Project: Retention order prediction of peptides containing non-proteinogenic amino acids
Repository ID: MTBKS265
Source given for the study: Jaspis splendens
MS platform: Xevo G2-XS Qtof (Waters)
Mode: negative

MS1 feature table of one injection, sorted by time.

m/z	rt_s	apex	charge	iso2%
100.931	438	4.1e2	-	-
538.239	439	5.1e2	1	-
297.153	439	3.1e2	-	-
117.931	439	2.3e2	-	-
201.152	439	4.2e2	-	-
809.869	440	2.7e2	-	-
100.934	440	3.4e2	-	-
809.332	440	2.9e2	-	-
201.150	440	4.2e2	-	-
538.245	440	4.5e2	1	-
832.844	441	2.7e2	-	-
100.937	441	2.4e2	-	-
325.182	441	2.7e2	-	-
815.840	441	2.6e2	-	-
709.874	441	2.4e2	-	-
201.147	441	3.2e2	-	-
538.234	442	2.9e2	-	-
100.931	442	4.6e2	-	-
809.354	442	5.7e2	1	27
100.937	442	3.0e2	-	-
297.151	443	4.1e2	-	-
815.849	443	2.5e2	-	-
810.843	443	2.5e2	-	-
811.369	443	2.8e2	-	-
201.145	443	2.9e2	-	-
808.859	443	5.1e2	-	-
270.206	444	2.7e2	-	-
117.930	444	2.6e2	-	-
809.342	444	5.7e2	-	-
810.861	444	2.6e2	-	-
201.151	444	4.2e2	-	-
809.353	445	3.9e2	2	-
270.206	445	2.3e2	-	-
117.927	445	2.5e2	-	-
201.147	445	3.4e2	-	-
809.368	446	4.3e2	-	-
808.845	446	5.7e2	-	-
833.346	446	3.4e2	-	-
809.352	447	5.2e2	-	-
199.136	447	2.6e2	-	-
809.344	447	5.4e2	1	-
832.850	447	2.2e2	-	-
100.932	447	4.1e2	-	-
297.150	447	2.6e2	-	-
811.359	448	2.4e2	-	-
808.844	448	4.4e2	1	-
815.842	448	3.3e2	-	-
833.364	449	2.4e2	-	-
215.167	449	3.0e2	-	-
808.858	450	4.7e2	-	-
116.936	450	3.7e2	-	-
808.833	450	3.5e2	-	-
815.845	450	2.3e2	2	-
100.929	450	2.4e2	-	-
810.855	451	2.7e2	-	-
201.147	451	4.0e2	-	-
808.841	452	4.3e2	-	-
325.180	452	2.6e2	1	-
199.138	452	2.4e2	-	-
809.347	453	4.0e2	-	-
810.850	454	2.5e2	-	-
339.203	454	2.3e2	-	-
201.146	454	3.0e2	-	-
808.846	454	4.5e2	-	-
297.154	455	3.2e2	-	-
100.929	455	2.5e2	-	-
808.844	455	4.1e2	-	-
102.933	455	2.2e2	-	-
201.155	456	2.4e2	-	-
815.847	456	2.1e2	-	-
808.859	456	4.6e2	-	-
325.174	456	2.3e2	-	-
215.164	457	2.8e2	-	-
809.351	457	4.3e2	-	-
411.229	457	2.4e2	-	-
540.232	458	2.6e2	-	-
555.263	458	4.9e2	-	-
574.218	458	3.2e2	-	-
540.251	458	2.3e2	-	-
540.272	458	2.4e2	-	-
117.927	458	2.2e2	-	-
722.435	458	2.1e2	-	-
808.868	458	3.8e2	-	-
810.849	458	3.0e2	-	-
411.237	458	4.9e2	-	-
555.297	458	3.0e2	-	-
555.288	459	5.1e2	-	-
624.191	459	2.2e2	-	-
325.184	459	3.7e2	-	-
809.373	459	3.6e2	-	-
651.159	459	2.7e2	-	-
543.259	459	3.4e2	-	-
810.849	459	2.7e2	-	-
539.238	459	5.8e2	-	-
808.861	459	5.7e2	-	-
556.274	459	2.8e2	-	-
633.127	459	2.3e2	1	-
411.230	459	2.8e2	-	-
556.262	460	4.1e2	-	-
569.256	460	3.1e2	-	-
808.841	460	4.7e2	1	-
509.266	460	3.7e2	-	-
509.245	460	3.2e2	-	-
325.188	460	2.7e2	-	-
1067.467	460	2.3e2	-	-
488.262	460	3.0e2	-	-
624.191	460	2.6e2	-	-
378.175	460	4.5e2	1	-
408.190	460	3.9e2	-	-
543.216	460	2.9e2	-	-
100.932	460	5.6e2	-	-
336.171	460	4.2e2	-	-
608.202	460	2.3e2	-	-
589.174	460	2.2e2	-	-
1066.429	461	3.8e2	-	-
569.244	461	3.1e2	-	-
569.277	461	2.2e2	-	-
311.166	461	2.7e2	-	-
115.916	461	2.6e2	-	-
608.180	461	2.2e2	-	-
539.241	461	3.7e2	-	-
538.278	461	3.7e2	-	-
1067.430	461	3.4e2	-	-
1304.618	461	2.5e2	-	-
134.898	461	2.7e2	-	-
534.245	461	2.5e2	-	-
607.181	461	4.7e2	1	-
509.278	461	2.9e2	-	-
556.277	462	2.8e2	1	-
652.173	462	2.4e2	-	-
607.167	462	2.4e2	-	-
809.344	462	5.1e2	-	-
117.927	462	3.9e2	-	-
339.197	462	2.3e2	-	-
1303.639	462	2.2e2	-	-
509.255	462	3.1e2	1	-
539.253	462	3.0e2	-	-
554.314	463	2.6e2	-	-
215.164	463	2.5e2	-	-
336.163	463	3.5e2	-	-
509.264	463	2.8e2	-	-
809.349	463	2.7e2	-	-
809.341	464	2.3e2	-	-
100.927	464	2.3e2	-	-
651.168	464	2.2e2	-	-
815.841	464	3.5e2	-	-
325.182	465	4.0e2	-	-
809.356	465	3.2e2	-	-
100.937	465	3.5e2	-	-
293.169	465	3.1e2	-	-
811.355	466	3.0e2	-	-
215.166	466	2.9e2	-	-
294.177	466	2.2e2	-	-
201.148	466	2.6e2	-	-
213.153	466	4.1e2	-	-
832.859	467	2.4e2	-	-
809.856	467	2.1e2	-	-
325.177	467	2.8e2	-	-
553.258	467	2.6e2	-	-
311.170	467	2.5e2	-	-
553.282	467	5.1e2	-	-
808.847	467	5.0e2	-	-
809.367	467	2.7e2	-	-
809.353	468	2.4e2	-	-
816.336	469	2.2e2	-	-
810.843	469	2.2e2	-	-
809.369	470	2.2e2	2	-
116.939	470	2.1e2	-	-
553.275	470	2.8e2	-	-
257.176	470	2.3e2	-	-
808.838	471	2.5e2	-	-
832.850	471	2.3e2	-	-
117.929	472	2.2e2	-	-
539.263	472	2.5e2	-	-
325.186	472	3.5e2	-	-
552.285	472	2.9e2	-	-
809.344	473	2.6e2	-	-
540.254	473	3.9e2	-	-
215.163	473	2.6e2	-	-
809.367	473	3.7e2	-	-
753.367	473	2.2e2	-	-
325.179	473	3.3e2	-	-
117.932	473	2.4e2	1	-
311.164	473	2.2e2	-	-
539.244	474	3.5e2	-	-
539.258	474	3.3e2	-	-
808.845	475	2.7e2	1	-
215.168	475	3.5e2	-	-
311.170	475	2.5e2	-	-
325.186	476	5.6e2	-	-
552.259	476	3.2e2	-	-
538.234	476	3.0e2	-	-
810.841	477	2.5e2	1	-
311.172	477	2.7e2	-	-
144.925	477	2.1e2	-	-
809.853	477	2.2e2	-	-
215.163	477	3.5e2	-	-
538.242	478	3.4e2	-	-
213.152	478	2.5e2	-	-
808.861	478	3.7e2	-	-
552.264	478	3.0e2	-	-
809.390	478	2.1e2	-	-
325.188	479	3.0e2	-	-
215.170	479	2.6e2	-	-
808.851	480	3.8e2	2	-
311.172	480	2.5e2	-	-
808.844	480	2.9e2	-	-
767.317	481	3.6e2	-	-
721.320	481	5.4e2	-	-
808.854	481	2.5e2	-	-
215.173	481	2.3e2	-	-
722.353	482	3.1e2	-	-
117.931	482	2.9e2	-	-
325.180	482	3.9e2	-	-
808.857	482	2.2e2	-	-
311.175	482	2.6e2	-	-
721.330	482	4.5e2	-	-
144.926	483	2.4e2	-	-
767.331	483	4.3e2	-	-
809.349	483	2.7e2	-	-
325.197	483	2.3e2	-	-
767.308	483	2.2e2	-	-
722.323	484	3.0e2	-	-
808.842	484	2.4e2	1	-
100.932	485	4.6e2	-	-
721.318	485	5.0e2	-	-
215.166	485	3.1e2	-	-
721.334	485	3.8e2	-	-
767.311	485	2.7e2	-	-
552.267	486	2.3e2	-	-
809.344	486	2.7e2	-	-
325.179	486	2.4e2	1	-
811.342	487	2.2e2	-	-
215.167	487	3.0e2	-	-
808.849	487	3.2e2	-	-
311.174	488	3.1e2	-	-
325.185	488	2.9e2	-	-
809.331	488	2.2e2	-	-
552.257	488	2.4e2	-	-
809.344	488	2.4e2	-	-
100.936	489	3.8e2	-	-
325.188	489	2.3e2	-	-
808.840	489	3.2e2	-	-
215.162	490	3.1e2	-	-
325.184	490	2.9e2	-	-
311.170	490	3.7e2	-	-
279.157	490	2.8e2	-	-
216.855	490	2.4e2	-	-
215.168	491	4.6e2	-	-
279.161	491	3.6e2	-	-
325.185	491	3.1e2	1	-
213.145	491	2.6e2	-	-
100.937	492	4.9e2	-	-
809.372	492	2.8e2	-	-
311.171	492	2.7e2	-	-
215.165	493	2.6e2	-	-
311.176	493	2.5e2	-	-
216.851	493	2.3e2	-	-
215.168	493	2.8e2	1	-
117.928	493	2.5e2	-	-
144.931	493	2.3e2	-	-
100.937	494	4.3e2	-	-
117.931	494	2.9e2	-	-
213.154	494	2.7e2	-	-
279.159	494	2.3e2	-	-
809.352	494	3.6e2	-	-
279.163	495	2.4e2	-	-
325.180	496	2.4e2	-	-
809.341	496	2.3e2	-	-
325.190	496	2.6e2	-	-
117.926	496	3.0e2	-	-
311.165	497	5.3e2	-	-
325.187	497	2.6e2	-	-
809.870	498	2.1e2	-	-
100.932	498	4.9e2	-	-
809.353	498	2.6e2	-	-
751.334	499	2.2e2	-	-
117.926	501	2.5e2	-	-
311.164	501	3.2e2	-	-
311.177	501	3.3e2	-	-
118.932	501	2.4e2	-	-
339.206	501	2.8e2	-	-
566.283	502	3.2e2	-	-
325.183	502	4.3e2	-	-
100.937	502	5.5e2	-	-
566.279	503	2.7e2	-	-
215.161	503	2.5e2	-	-
566.293	504	2.6e2	-	-
325.179	504	2.2e2	-	-
809.365	504	2.5e2	-	-
215.168	505	2.7e2	-	-
311.168	505	4.5e2	-	-
117.930	505	2.5e2	-	-
325.186	506	3.3e2	-	-
815.840	506	2.3e2	-	-
808.857	506	3.2e2	-	-
227.162	506	2.2e2	-	-
325.178	507	2.4e2	-	-
229.182	508	2.2e2	-	-
117.929	509	2.9e2	-	-
115.922	509	2.2e2	-	-
100.930	510	4.0e2	1	-
215.173	510	2.5e2	-	-
911.008	511	2.4e2	-	-
229.177	512	2.4e2	-	-
100.930	512	4.1e2	-	-
117.926	512	2.9e2	-	-
229.188	513	2.2e2	-	-
229.182	516	2.7e2	-	-
312.167	516	2.2e2	-	-
117.929	516	2.8e2	-	-
325.181	516	2.5e2	-	-
229.178	517	3.0e2	-	-
229.183	519	2.9e2	-	-
117.926	519	2.6e2	-	-
118.929	519	2.3e2	-	-
216.850	520	2.7e2	-	-
339.196	520	2.1e2	-	-
339.199	521	2.6e2	-	-
325.179	522	2.9e2	-	-
116.936	522	5.1e2	-	-
808.855	522	2.9e2	-	-
100.929	522	2.7e2	-	-
100.937	524	4.8e2	-	-
312.171	524	3.3e2	-	-
115.920	525	2.5e2	-	-
325.185	526	2.3e2	-	-
339.200	526	2.9e2	-	-
100.937	526	3.7e2	-	-
312.167	527	3.1e2	-	-
325.185	527	3.3e2	-	-
312.171	527	5.0e2	1	-
339.192	527	2.8e2	-	-
117.927	528	3.4e2	-	-
325.184	529	2.5e2	-	-
312.165	529	3.0e2	1	-
312.174	529	4.2e2	-	-
100.932	530	5.7e2	-	-
339.198	532	2.9e2	1	-
229.177	532	2.5e2	-	-
312.170	533	3.9e2	-	-
227.166	533	2.3e2	-	-
99.924	533	2.4e2	-	-
325.176	533	2.4e2	-	-
116.935	533	4.6e2	-	-
229.179	533	2.2e2	-	-
100.928	534	2.6e2	-	-
808.853	534	2.3e2	-	-
793.336	534	2.2e2	-	-
117.925	535	3.2e2	-	-
312.169	535	4.3e2	-	-
100.939	535	2.7e2	-	-
117.929	535	2.5e2	-	-
339.208	536	2.2e2	-	-
145.930	536	2.5e2	-	-
325.190	536	3.5e2	-	-
339.202	536	2.2e2	-	-
312.178	537	2.8e2	-	-
956.028	538	2.4e2	-	-
229.189	538	2.3e2	-	-
339.196	539	3.0e2	-	-
325.183	539	2.3e2	-	-
229.182	539	2.4e2	-	-
958.540	539	2.6e2	-	-
339.205	539	2.5e2	-	-
988.521	539	2.2e2	-	-
100.938	540	2.5e2	-	-
200.855	540	2.3e2	-	-
980.020	540	2.9e2	-	-
979.518	541	2.5e2	-	-
117.932	541	2.3e2	-	-
956.522	541	2.1e2	1	-
114.933	541	2.5e2	-	-
972.029	541	3.0e2	-	-
339.200	542	3.3e2	-	-
956.023	542	3.3e2	-	-
958.010	542	3.4e2	-	-
979.511	542	3.0e2	-	-
980.021	543	2.5e2	-	-
312.171	543	2.8e2	-	-
117.927	543	3.4e2	-	-
955.535	543	3.4e2	1	-
312.187	543	2.5e2	-	-
955.518	543	2.4e2	-	-
956.508	543	2.4e2	-	-
957.519	543	2.5e2	-	-
981.545	544	2.2e2	-	-
979.521	544	3.1e2	-	-
988.525	544	2.2e2	-	-
339.196	544	2.9e2	-	-
117.932	544	2.6e2	-	-
980.519	544	3.2e2	-	-
955.544	545	2.2e2	1	-
956.025	545	2.9e2	-	-
978.516	545	2.5e2	-	-
117.925	545	3.0e2	-	-
339.200	545	2.4e2	-	-
980.017	546	4.5e2	-	-
116.941	546	3.6e2	-	-
325.179	546	2.6e2	-	-
